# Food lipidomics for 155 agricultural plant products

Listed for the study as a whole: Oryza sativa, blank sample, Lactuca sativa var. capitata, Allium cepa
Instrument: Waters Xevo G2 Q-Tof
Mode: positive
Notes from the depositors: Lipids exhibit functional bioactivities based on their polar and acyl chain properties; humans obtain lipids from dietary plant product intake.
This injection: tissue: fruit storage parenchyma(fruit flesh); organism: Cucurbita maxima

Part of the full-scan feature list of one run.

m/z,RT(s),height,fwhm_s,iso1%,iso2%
903.772,396,3.7e2,4,-,-
695.481,396,2.9e2,4,-,-
167.035,396,5.6e2,3,-,-
371.325,396,2.8e2,2,-,-
716.513,397,3.8e2,2,-,-
1050.828,397,3.5e2,2,-,-
671.456,397,3.5e2,2,-,-
854.679,397,3.3e2,2,-,-
715.430,397,3.1e2,3,-,-
867.688,397,7.7e2,1,-,-
796.622,397,7.6e2,3,-,-
846.676,397,7.3e2,2,-,-
429.327,397,6.5e2,4,-,-
872.564,397,5.9e2,3,-,-
693.444,397,4.5e2,4,-,-
861.635,397,3.2e2,2,-,-
869.667,397,3.1e2,4,-,-
188.958,397,1.0e3,4,-,-
535.423,397,7.5e2,2,-,-
761.583,397,2.7e2,1,-,-
808.627,397,9.8e2,2,-,-
811.628,397,7.3e2,9,-,-
1032.806,397,4.0e2,2,-,-
881.679,397,3.0e2,3,-,-
837.634,397,2.8e2,3,-,-
1050.793,398,4.5e2,1,-,-
785.570,398,4.1e2,3,-,-
279.159,398,4.1e2,3,-,-
856.683,398,3.0e2,3,-,-
825.657,398,6.0e2,2,-,-
207.158,398,3.8e2,2,-,-
1446.937,398,2.8e2,3,-,-
209.081,398,2.8e2,3,-,-
809.635,398,2.6e2,1,-,-
573.477,399,8.9e2,1,15,-
712.486,399,6.5e2,8,-,-
1463.981,399,5.4e2,5,-,-
756.529,399,5.2e2,2,-,-
711.455,399,2.8e2,3,-,-
552.435,399,9.2e2,2,-,-
840.632,399,8.2e2,3,-,-
840.675,399,6.2e2,2,-,-
863.755,399,6.1e2,2,29,-
823.650,399,5.6e2,5,-,-
566.403,399,3.6e2,7,-,-
782.579,399,3.6e2,8,-,-
767.583,399,2.7e2,2,-,-
279.165,399,2.5e2,4,-,-
694.451,399,2.3e2,2,-,-
129.100,399,4.3e2,4,-,-
716.531,399,4.2e2,7,-,-
171.146,399,3.8e2,9,-,-
760.600,399,3.3e2,5,-,-
784.567,399,2.7e2,3,-,-
1462.965,399,6.6e2,2,-,-
716.518,399,5.1e2,3,-,-
241.205,399,4.1e2,2,-,-
867.677,399,3.7e2,4,-,-
884.715,399,3.0e2,3,-,-
881.656,399,2.5e2,2,-,-
190.960,400,8.9e2,2,-,-
671.470,400,4.9e2,2,-,-
823.615,400,4.2e2,2,-,-
207.164,400,2.7e2,1,-,-
710.475,400,1.0e3,18,25,-
758.576,400,9.3e2,10,-,-
695.454,400,4.0e2,2,-,-
568.428,400,3.4e2,2,-,-
812.632,400,3.3e2,2,-,-
713.507,400,2.7e2,1,-,-
1031.774,400,2.5e2,2,-,-
170.128,400,9.8e2,23,22,-
756.555,400,9.1e2,8,-,-
689.502,400,5.6e2,3,-,-
810.618,400,4.6e2,3,-,-
778.542,400,4.6e2,3,-,-
671.461,400,4.4e2,4,-,-
1021.839,400,4.0e2,4,-,-
780.552,400,3.5e2,9,-,-
568.399,400,2.8e2,4,-,-
888.762,401,3.6e2,5,-,-
554.430,401,4.6e2,3,-,-
1021.823,401,3.3e2,4,-,-
714.509,402,5.9e2,5,-,-
841.675,402,3.4e2,4,-,-
199.175,402,2.9e2,3,-,-
749.607,402,2.5e2,4,-,-
1464.990,402,2.4e2,5,-,-
671.471,403,4.5e2,11,-,-
209.083,403,3.0e2,5,-,-
853.721,403,2.9e2,4,-,-
419.314,403,2.5e2,5,-,-
759.561,403,4.3e2,3,-,-
715.501,403,3.0e2,4,-,-
207.160,403,2.6e2,6,-,-
805.626,404,6.9e2,6,-,-
553.453,404,4.6e2,8,-,-
593.475,404,2.4e2,9,-,-
721.638,404,3.9e2,4,-,-
566.408,404,3.0e2,5,-,-
